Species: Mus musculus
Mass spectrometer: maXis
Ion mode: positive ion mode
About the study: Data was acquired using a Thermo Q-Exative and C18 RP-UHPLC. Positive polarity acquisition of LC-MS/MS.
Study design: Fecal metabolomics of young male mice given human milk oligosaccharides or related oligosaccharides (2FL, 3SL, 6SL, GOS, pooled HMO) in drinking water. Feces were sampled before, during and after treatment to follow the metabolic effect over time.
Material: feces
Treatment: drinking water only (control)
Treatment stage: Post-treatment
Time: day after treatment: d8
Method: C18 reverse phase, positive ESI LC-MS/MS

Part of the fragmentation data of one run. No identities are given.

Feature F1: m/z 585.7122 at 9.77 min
175.131|16, 313.188|20, 331.198|14, 373.227|16, 375.224|18, 389.240|26, 409.764|17, 431.265|16, 433.265|22, 447.281|16,
460.289|15, 467.301|14, 489.309|22, 491.311|19, 505.314|15, 509.314|13, 549.345|26, 580.510|15, 583.620|16, 585.712|1000

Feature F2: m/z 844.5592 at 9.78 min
117.089|9, 157.107|9, 177.114|9, 186.121|8, 244.155|12, 389.238|17, 447.281|15, 505.317|23, 563.363|18, 621.401|20,
622.411|10, 679.437|16, 680.443|10, 737.486|8, 741.803|9, 790.163|15, 790.507|22, 790.832|18, 791.174|11, 791.522|8,
795.525|9, 819.842|12, 820.175|9, 820.522|13, 841.565|8, 841.891|16, 842.554|11, 844.560|1000

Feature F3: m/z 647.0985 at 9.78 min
117.086|568, 175.129|416, 177.106|423, 186.120|496, 233.167|491, 313.195|524, 352.205|572, 381.227|427, 389.244|879, 409.252|485,
410.246|708, 410.746|491, 439.265|430, 447.283|934, 449.264|436, 468.282|642, 497.307|541, 497.810|493, 505.322|890, 526.326|474,
563.364|463, 584.370|417, 623.384|711, 643.409|504, 643.740|981, 644.078|923, 644.411|1000, 645.070|406

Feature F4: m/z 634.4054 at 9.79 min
87.042|15, 99.077|11, 108.081|11, 117.088|13, 157.095|10, 157.118|15, 313.185|10, 347.189|11, 361.205|13, 388.229|12,
389.239|14, 405.232|15, 409.253|10, 417.250|18, 446.275|13, 447.276|24, 448.282|13, 449.261|11, 504.305|19, 505.319|15,
563.359|20, 579.360|12, 621.401|24, 631.384|17, 631.639|27, 631.890|12, 632.134|12, 634.405|1000

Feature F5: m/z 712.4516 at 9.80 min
87.043|13, 99.076|11, 115.072|9, 117.086|11, 133.084|10, 177.106|9, 233.166|11, 313.186|11, 349.169|9, 375.220|9,
403.231|9, 424.758|9, 433.268|13, 439.264|10, 446.269|10, 447.276|13, 453.279|11, 463.265|9, 579.351|11, 637.385|11,
653.389|9, 664.084|11, 667.404|9, 679.433|11, 709.450|9, 710.203|11, 710.454|11, 712.452|1000

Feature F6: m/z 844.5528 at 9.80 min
117.085|11, 175.127|9, 186.117|14, 206.134|8, 233.166|10, 389.236|28, 390.239|8, 445.253|9, 447.276|19, 505.321|15,
563.359|15, 564.367|8, 621.398|23, 622.396|12, 679.436|18, 680.442|10, 737.478|9, 738.482|9, 741.467|11, 790.161|26,
790.494|46, 790.833|26, 791.162|12, 795.518|13, 820.176|9, 842.204|7, 842.546|8, 844.554|1000

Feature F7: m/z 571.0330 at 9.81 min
117.086|42, 175.120|17, 313.186|17, 331.197|24, 380.230|31, 389.240|21, 409.251|21, 429.273|25, 438.777|23, 447.275|35,
448.282|24, 496.303|19, 505.321|35, 516.327|21, 561.336|17, 563.356|37, 564.361|29, 571.033|1000

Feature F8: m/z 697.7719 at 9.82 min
115.071|10, 117.085|16, 133.079|8, 175.125|20, 352.201|10, 367.203|13, 373.219|9, 381.216|11, 389.235|11, 402.243|9,
405.231|9, 417.240|12, 421.223|9, 424.248|13, 439.258|9, 446.264|9, 447.278|10, 453.268|11, 464.264|9, 477.281|10,
483.277|10, 505.312|13, 555.336|12, 648.742|9, 649.070|15, 649.737|14, 695.431|14, 697.772|1000

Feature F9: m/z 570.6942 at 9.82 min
108.087|17, 117.086|17, 139.063|14, 157.115|18, 313.187|21, 371.224|22, 380.222|13, 389.235|45, 409.249|14, 429.257|21,
438.272|21, 447.277|25, 448.281|14, 467.791|18, 487.791|13, 496.315|12, 505.320|31, 525.327|15, 525.984|12, 561.337|14,
563.350|30, 570.694|1000

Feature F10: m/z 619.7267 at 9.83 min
117.087|15, 175.126|12, 233.167|14, 331.198|13, 335.205|13, 337.188|11, 347.185|13, 351.209|14, 361.203|12, 389.235|17,
395.238|24, 409.245|16, 419.243|13, 424.252|14, 429.260|15, 447.275|30, 453.269|15, 477.289|11, 482.291|18, 505.315|23,
506.317|15, 539.984|32, 557.994|17, 563.353|22, 619.725|1000

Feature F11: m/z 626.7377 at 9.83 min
117.086|363, 133.079|330, 175.126|472, 233.164|383, 313.188|504, 331.195|412, 342.201|313, 347.189|332, 359.208|355, 380.232|819,
388.227|465, 389.235|864, 405.231|731, 409.250|419, 417.246|383, 417.745|439, 429.266|573, 438.266|491, 446.263|1000, 447.274|744,
464.274|315, 466.286|496, 475.288|491, 496.309|434, 504.306|458, 505.312|650, 563.348|478, 621.397|346

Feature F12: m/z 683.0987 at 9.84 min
115.073|15, 117.086|27, 133.080|16, 233.165|15, 347.191|16, 361.205|21, 388.226|20, 389.232|18, 395.230|18, 405.228|20,
419.243|17, 447.271|14, 453.279|15, 463.272|18, 475.289|25, 477.283|20, 504.300|18, 505.319|14, 535.319|15, 634.400|29,
635.069|24, 637.386|14, 651.397|14, 679.425|24, 679.662|16, 679.920|14, 680.070|17, 683.096|1000

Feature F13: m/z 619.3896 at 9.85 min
87.042|12, 117.086|12, 233.162|12, 343.195|12, 361.201|14, 366.213|14, 389.234|15, 395.229|13, 405.222|13, 409.253|10,
447.271|27, 477.287|14, 482.293|11, 487.312|11, 505.311|15, 535.326|15, 539.981|25, 557.997|10, 563.352|17, 617.367|16,
619.390|1000

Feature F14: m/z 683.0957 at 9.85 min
117.085|16, 133.080|11, 175.124|19, 233.166|10, 347.190|12, 359.208|15, 361.200|13, 371.228|14, 375.217|11, 405.227|9,
419.242|10, 424.251|15, 429.259|15, 447.275|12, 449.253|11, 463.268|12, 477.287|13, 504.808|11, 579.342|11, 621.384|10,
634.395|10, 634.733|12, 637.386|13, 665.402|9, 679.419|10, 680.405|12, 681.402|11, 683.096|1000

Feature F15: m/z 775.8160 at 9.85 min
99.076|16, 151.081|19, 157.119|15, 301.148|13, 349.163|18, 439.263|13, 446.264|14, 447.260|22, 451.224|15, 490.286|13,
534.820|15, 621.378|15, 637.386|16, 643.381|32, 697.426|16, 721.436|25, 722.111|24, 725.431|13, 726.778|13, 727.116|27,
727.451|31, 727.790|17, 728.126|20, 729.108|14, 753.464|13, 769.474|14, 772.784|13, 775.816|1000

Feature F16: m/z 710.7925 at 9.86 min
115.070|253, 117.085|243, 175.125|188, 313.185|224, 349.166|225, 371.229|198, 389.228|321, 396.230|185, 418.239|181, 447.270|426,
467.286|194, 476.275|206, 476.778|172, 505.308|497, 534.307|177, 534.811|169, 563.345|215, 621.389|347, 651.407|160, 668.417|216,
668.764|176, 679.426|320, 697.404|191, 707.099|629, 707.434|1000, 707.768|763, 708.105|216, 708.422|164

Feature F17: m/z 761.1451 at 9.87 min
115.071|16, 133.080|23, 144.071|13, 177.107|12, 347.197|14, 359.209|17, 389.210|13, 395.237|13, 424.265|14, 425.247|19,
435.243|13, 453.276|15, 454.770|13, 461.263|13, 463.265|14, 483.284|17, 511.313|13, 555.339|14, 606.361|13, 609.358|12,
697.429|13, 706.775|14, 707.100|21, 712.116|19, 712.443|36, 712.783|30, 713.112|15, 761.146|1000

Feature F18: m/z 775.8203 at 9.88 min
117.089|14, 133.083|14, 172.102|12, 175.126|18, 373.216|15, 391.219|13, 403.239|12, 404.224|13, 463.264|12, 476.778|13,
490.304|13, 492.302|15, 497.293|12, 498.788|12, 512.306|16, 607.381|14, 697.435|12, 721.445|14, 721.793|12, 726.782|21,
727.119|29, 727.460|16, 727.786|15, 731.798|20, 737.958|13, 751.468|14, 773.681|12, 775.821|1000

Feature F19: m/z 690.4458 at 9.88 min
117.086|936, 133.080|609, 305.144|645, 313.185|445, 363.185|903, 389.236|825, 396.229|539, 396.727|431, 409.252|440, 425.245|976,
425.745|426, 438.268|407, 447.281|733, 454.262|666, 467.292|392, 483.286|614, 490.294|511, 505.316|678, 512.810|471, 519.303|535,
541.326|608, 541.829|394, 653.383|389, 668.090|1000, 668.418|872, 668.759|952, 687.433|479, 688.421|461

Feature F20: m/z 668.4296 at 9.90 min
89.056|9, 115.072|8, 117.086|13, 147.096|9, 175.127|10, 233.167|10, 261.119|9, 366.217|8, 371.227|9, 373.222|10,
380.237|10, 389.236|13, 419.250|9, 447.279|17, 463.270|10, 467.300|8, 468.286|8, 475.298|10, 482.299|8, 491.299|8,
505.320|10, 526.329|8, 563.361|8, 609.366|8, 635.148|8, 637.389|10, 651.406|9, 668.429|1000

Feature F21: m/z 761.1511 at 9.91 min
87.044|10, 115.072|10, 117.088|15, 133.083|11, 166.085|12, 233.168|17, 396.229|13, 421.227|13, 425.244|12, 433.259|14,
453.277|10, 454.262|22, 497.302|12, 505.799|11, 527.319|11, 563.355|10, 623.376|9, 667.404|12, 668.761|10, 683.105|12,
707.118|14, 707.449|11, 712.125|12, 712.457|31, 712.789|11, 713.119|12, 727.444|11, 761.151|1000

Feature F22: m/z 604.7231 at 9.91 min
108.083|11, 117.089|11, 255.147|11, 273.157|13, 313.189|19, 331.197|23, 389.239|23, 402.249|16, 409.248|12, 415.249|12,
433.264|17, 438.775|12, 447.280|22, 503.317|11, 505.320|14, 518.821|11, 545.348|10, 563.360|20, 569.300|11, 593.372|12,
604.723|1000

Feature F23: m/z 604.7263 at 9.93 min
175.130|10, 186.119|12, 313.188|9, 351.214|10, 371.228|11, 375.226|23, 389.241|21, 400.254|11, 409.754|10, 431.269|12,
433.267|11, 438.280|11, 438.779|9, 447.283|30, 448.288|10, 460.285|11, 489.305|11, 491.300|11, 492.307|13, 505.323|19,
549.343|9, 563.363|9, 604.726|1000

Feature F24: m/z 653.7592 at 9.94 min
115.073|11, 157.119|17, 175.129|16, 186.118|13, 233.166|15, 313.189|12, 331.202|11, 335.197|11, 347.191|12, 389.242|21,
390.247|11, 405.237|11, 409.260|11, 417.750|11, 419.255|12, 429.268|11, 446.274|28, 447.281|16, 463.281|11, 504.317|11,
511.319|10, 533.832|17, 563.362|18, 591.367|11, 621.407|15, 653.758|1000

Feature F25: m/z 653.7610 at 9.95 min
99.077|9, 108.085|14, 115.073|12, 117.089|15, 133.083|9, 191.123|8, 233.169|9, 375.223|8, 388.236|9, 389.244|11,
395.238|13, 405.234|9, 417.252|16, 419.253|8, 433.270|9, 446.277|11, 447.281|17, 463.274|14, 477.284|11, 505.326|19,
506.331|10, 533.327|10, 563.363|8, 621.407|10, 637.400|12, 651.419|8, 653.760|1000

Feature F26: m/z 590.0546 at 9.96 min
108.085|29, 117.090|19, 118.091|17, 313.195|19, 313.694|10, 331.201|27, 387.229|14, 389.243|22, 409.255|14, 429.273|15,
438.280|22, 438.787|16, 447.284|33, 448.286|16, 467.796|12, 503.312|11, 505.324|14, 525.335|13, 545.362|12, 563.368|28,
585.371|12, 587.879|13, 588.359|11, 590.053|1000

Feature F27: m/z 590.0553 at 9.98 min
117.090|16, 175.129|14, 313.192|19, 331.203|16, 380.239|11, 389.241|27, 390.246|9, 409.264|13, 409.766|12, 438.279|12,
438.776|12, 445.273|10, 447.284|48, 448.287|12, 467.293|10, 505.323|14, 525.344|12, 563.366|24, 584.724|9, 587.624|8,
590.055|1000

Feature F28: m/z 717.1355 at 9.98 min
108.086|10, 133.083|14, 175.130|10, 177.111|9, 319.171|8, 352.206|13, 371.231|8, 377.208|8, 405.234|8, 410.255|11,
419.254|13, 424.263|11, 439.270|9, 449.260|9, 453.283|8, 497.307|9, 519.318|9, 521.319|9, 562.355|10, 623.391|11,
651.417|9, 653.411|11, 668.105|17, 668.432|18, 668.771|17, 682.436|10, 715.449|9, 717.135|1000

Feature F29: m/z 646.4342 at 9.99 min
115.075|428, 117.089|540, 175.131|654, 313.195|588, 347.198|398, 351.215|496, 380.241|417, 388.238|948, 389.244|658, 405.238|740,
409.259|592, 417.258|819, 417.756|774, 429.270|403, 438.279|841, 446.278|695, 446.775|418, 447.287|983, 463.283|415, 467.303|542,
475.297|1000, 503.305|388, 504.314|653, 505.322|506, 533.338|600, 562.346|573, 563.362|588, 591.382|467

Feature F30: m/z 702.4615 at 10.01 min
133.085|11, 147.097|13, 255.153|12, 361.209|13, 388.231|11, 389.242|11, 395.243|16, 410.242|16, 417.253|26, 419.257|11,
424.263|13, 446.273|16, 449.270|11, 461.785|12, 463.281|16, 475.300|11, 477.296|11, 482.810|13, 504.314|11, 505.317|14,
526.831|11, 593.375|11, 653.421|25, 653.758|28, 654.096|21, 654.431|21, 699.452|11, 702.460|1000

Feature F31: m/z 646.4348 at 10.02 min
115.073|427, 117.089|508, 175.130|419, 186.120|329, 313.193|648, 347.199|376, 351.218|407, 359.214|436, 371.239|416, 375.232|465,
379.228|396, 380.239|710, 388.235|527, 388.735|520, 389.244|1000, 405.238|529, 409.255|334, 417.761|425, 446.279|788, 446.782|482,
447.283|398, 453.290|369, 463.280|363, 496.316|479, 504.317|674, 504.820|369, 505.326|337, 562.360|459

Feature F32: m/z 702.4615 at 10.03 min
99.081|9, 117.089|9, 172.108|8, 319.167|8, 361.215|9, 375.229|9, 388.238|9, 389.243|8, 403.240|9, 417.757|8,
419.250|11, 432.264|9, 439.272|8, 447.286|10, 453.279|10, 460.288|11, 475.799|8, 491.310|8, 505.326|11, 653.763|8,
654.093|9, 665.431|8, 681.440|8, 695.440|9, 699.464|12, 702.461|1000

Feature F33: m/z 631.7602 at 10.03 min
117.089|527, 175.128|377, 313.194|346, 331.203|351, 357.215|341, 361.212|623, 366.219|418, 380.237|392, 380.740|396, 389.248|729,
395.245|494, 409.261|358, 419.254|683, 424.266|769, 424.768|449, 433.268|399, 438.282|448, 438.786|374, 447.284|790, 453.284|1000,
460.796|378, 477.296|545, 482.304|328, 496.320|414, 503.310|321, 511.323|333, 511.827|547, 525.338|395

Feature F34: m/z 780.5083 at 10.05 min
89.060|12, 175.130|13, 389.229|16, 403.242|13, 405.239|12, 424.270|13, 447.270|16, 497.307|13, 519.318|20, 527.329|18,
534.329|15, 563.348|12, 585.384|13, 628.399|17, 650.410|14, 651.407|13, 716.800|15, 726.469|19, 731.481|16, 731.813|37,
732.144|37, 732.470|24, 732.827|21, 733.783|18, 741.218|12, 753.493|13, 777.485|16, 780.510|1000

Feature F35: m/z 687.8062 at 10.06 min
115.076|14, 117.093|15, 157.124|12, 175.134|13, 333.188|13, 361.228|9, 389.251|15, 395.252|15, 410.764|10, 419.274|12,
433.284|11, 447.300|12, 468.297|12, 482.323|10, 482.813|10, 487.322|10, 497.323|12, 507.319|11, 533.351|10, 563.383|12,
593.388|10, 638.771|9, 639.106|19, 639.442|17, 651.443|14, 671.452|9, 680.477|10, 687.806|1000

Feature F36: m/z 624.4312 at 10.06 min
108.088|11, 117.093|28, 186.126|13, 313.204|16, 331.218|13, 351.230|12, 373.238|16, 375.242|15, 387.234|13, 389.256|22,
393.978|23, 409.275|25, 414.972|12, 431.787|12, 433.285|21, 447.299|25, 455.990|14, 489.320|24, 503.328|12, 506.350|16,
540.013|28, 558.026|12, 563.384|20, 607.407|18, 621.431|13, 622.039|216, 624.430|1000

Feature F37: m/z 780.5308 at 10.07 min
99.081|22, 144.078|18, 323.196|19, 388.250|28, 395.247|17, 419.263|20, 425.262|16, 435.268|18, 453.298|25, 477.309|18,
482.318|31, 490.308|24, 533.340|17, 555.854|21, 578.381|16, 687.460|19, 702.491|17, 702.819|16, 717.170|19, 726.481|18,
726.841|17, 731.497|30, 731.828|46, 732.162|41, 733.482|16, 777.548|18, 778.044|16, 780.533|1000

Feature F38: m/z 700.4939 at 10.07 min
133.088|333, 371.246|229, 377.221|355, 389.258|226, 403.252|249, 409.275|299, 432.275|403, 435.262|240, 438.293|246, 447.297|425,
461.294|255, 461.797|204, 490.318|490, 505.339|347, 506.345|218, 563.382|400, 607.411|266, 621.433|234, 667.438|226, 679.471|287,
696.805|670, 697.139|805, 697.469|1000, 697.807|719, 698.143|254, 698.484|423

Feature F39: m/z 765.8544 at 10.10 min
147.102|15, 175.134|18, 233.178|14, 361.221|19, 377.219|20, 396.246|14, 405.253|17, 410.259|26, 453.302|20, 468.298|16,
468.802|21, 504.322|15, 512.828|16, 527.351|14, 548.856|18, 565.363|24, 667.445|16, 687.813|16, 688.141|14, 695.466|14,
711.461|15, 716.821|30, 717.154|49, 717.488|38, 717.828|24, 718.159|22, 763.485|17, 765.855|1000

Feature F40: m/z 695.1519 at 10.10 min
117.091|822, 151.089|727, 175.134|498, 177.114|488, 197.116|427, 331.209|430, 345.209|522, 374.235|425, 377.219|817, 380.249|470,
389.255|914, 403.254|980, 403.752|442, 409.272|690, 432.275|573, 432.775|483, 435.264|702, 447.298|1000, 461.293|754, 468.304|565,
490.318|540, 505.341|473, 548.354|542, 621.425|643, 672.796|754, 673.131|734, 673.462|557, 673.797|458

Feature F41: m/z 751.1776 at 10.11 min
99.081|14, 117.091|16, 333.189|14, 345.206|14, 366.241|14, 371.240|13, 388.246|16, 405.247|16, 446.292|16, 453.798|13,
477.312|16, 483.312|13, 504.333|14, 518.824|12, 519.331|17, 592.388|13, 687.808|14, 697.131|14, 697.466|20, 702.146|17,
702.477|54, 702.807|41, 703.812|13, 709.475|13, 725.477|17, 748.488|12, 749.498|12, 751.178|1000

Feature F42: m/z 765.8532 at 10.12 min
144.079|18, 157.130|14, 166.090|11, 197.121|11, 323.701|11, 366.234|14, 389.249|12, 418.266|14, 433.281|13, 447.287|16,
461.794|14, 467.310|13, 469.292|11, 490.816|14, 526.348|16, 533.347|15, 548.358|16, 556.355|14, 584.376|11, 592.385|13,
673.472|14, 687.792|17, 711.459|14, 717.147|17, 717.492|30, 717.815|14, 721.495|13, 765.853|1000

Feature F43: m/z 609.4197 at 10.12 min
117.093|17, 157.127|12, 175.133|18, 233.179|16, 313.200|17, 380.250|16, 380.741|10, 387.250|12, 389.254|42, 409.267|16,
409.778|11, 438.295|34, 447.296|30, 448.298|20, 467.312|19, 467.810|10, 496.335|11, 505.336|20, 525.355|11, 545.392|10,
563.381|23, 563.447|12, 609.419|1000

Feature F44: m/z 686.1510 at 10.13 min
115.077|562, 117.092|367, 175.136|380, 313.199|417, 351.228|398, 381.239|484, 389.254|671, 391.234|560, 410.259|457, 439.282|758,
439.782|695, 447.297|960, 449.279|541, 468.300|743, 468.804|461, 497.327|514, 505.339|559, 507.326|424, 563.379|601, 565.358|445,
584.387|421, 621.427|538, 679.465|639, 681.447|533, 682.455|743, 682.791|1000, 683.128|781, 683.459|474

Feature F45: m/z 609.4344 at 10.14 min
108.092|8, 117.095|18, 157.126|9, 197.124|12, 313.211|11, 331.221|17, 371.251|9, 380.256|11, 380.761|13, 389.265|39,
390.268|10, 409.279|9, 409.780|9, 429.298|18, 438.306|14, 438.802|9, 447.306|36, 458.323|8, 467.327|11, 467.825|10,
496.344|10, 505.354|25, 525.366|9, 561.387|11, 563.395|20, 603.433|8, 609.435|1000

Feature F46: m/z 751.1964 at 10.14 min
89.066|9, 133.091|13, 173.104|15, 177.117|9, 359.235|10, 374.244|10, 389.261|16, 402.268|11, 403.261|13, 419.126|10,
419.275|9, 424.285|12, 433.293|10, 447.304|19, 453.307|11, 490.328|11, 504.843|11, 512.351|10, 519.349|9, 569.378|10,
679.486|10, 702.167|13, 702.494|11, 702.828|17, 703.167|10, 709.498|11, 737.519|10, 751.198|1000

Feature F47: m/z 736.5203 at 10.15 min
117.099|22, 177.117|11, 343.221|11, 359.232|23, 366.242|11, 395.270|13, 417.273|10, 449.283|10, 463.314|14, 477.318|15,
482.324|10, 489.328|10, 526.360|16, 533.368|11, 537.343|11, 541.878|12, 569.397|10, 579.389|11, 623.429|11, 672.795|13,
673.144|11, 687.486|30, 687.821|31, 688.152|41, 688.823|13, 695.475|14, 709.496|10, 736.520|1000

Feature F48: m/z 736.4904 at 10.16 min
87.044|9, 115.075|10, 117.089|14, 157.123|11, 333.189|10, 347.198|10, 359.215|12, 361.213|11, 374.226|12, 395.247|17,
409.264|10, 409.764|10, 410.258|11, 424.267|10, 446.285|10, 447.288|11, 453.286|14, 461.292|15, 482.309|8, 507.308|9,
535.345|9, 593.386|9, 687.456|25, 687.792|51, 688.130|29, 688.458|15, 734.170|9, 736.491|1000

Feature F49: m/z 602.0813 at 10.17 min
117.090|629, 175.131|215, 186.122|303, 233.172|299, 255.155|217, 313.198|402, 331.210|339, 342.217|206, 351.222|491, 351.726|286,
371.241|377, 380.242|821, 380.748|307, 389.248|875, 400.255|276, 409.263|817, 409.769|354, 438.284|428, 438.785|371, 447.292|1000,
448.294|359, 467.306|700, 467.808|259, 496.328|554, 496.826|442, 505.334|478, 506.338|238, 574.381|217

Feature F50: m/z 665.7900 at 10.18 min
117.090|765, 133.085|424, 175.131|546, 197.114|364, 233.174|519, 331.209|394, 347.201|473, 371.234|477, 380.243|501, 388.239|750,
389.248|1000, 405.243|623, 409.260|862, 417.259|776, 424.270|476, 438.282|647, 438.785|526, 446.282|523, 446.788|401, 447.291|643,
453.294|367, 463.286|438, 467.304|420, 475.310|573, 504.324|583, 505.328|584, 533.346|632, 609.741|374

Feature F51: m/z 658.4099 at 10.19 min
117.085|12, 175.123|9, 331.188|7, 361.199|10, 389.232|14, 395.229|12, 409.243|9, 419.238|9, 424.250|10, 438.262|10,
447.267|25, 453.266|13, 454.266|8, 477.276|9, 482.285|14, 482.784|8, 505.308|12, 535.318|7, 540.324|11, 563.345|9,
621.385|11, 651.393|10, 658.409|1000
